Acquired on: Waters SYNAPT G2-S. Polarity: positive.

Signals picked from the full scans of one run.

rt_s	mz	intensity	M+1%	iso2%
1344	452.320	7.3e2	33	-
1349	633.390	7.2e2	-	-
1354	434.244	7.7e2	-	-
1354	433.256	7.2e2	-	-
1356	317.198	9.2e2	-	-
1359	309.326	7.6e2	-	-
1359	372.757	7.1e2	-	-
1359	433.238	3.5e3	-	-
1359	463.248	1.2e3	-	-
1360	281.051	9.1e2	-	-
1361	434.238	7.9e2	-	-
1364	478.266	1.1e3	-	-
1368	434.240	1.0e3	-	-
1369	395.261	7.2e2	-	-
1375	433.257	8.5e2	-	-
1375	407.222	9.2e2	-	-
1384	478.265	9.2e2	-	-
1387	351.195	1.5e3	-	-
1405	433.239	9.4e2	-	-
1412	351.198	9.2e2	-	-
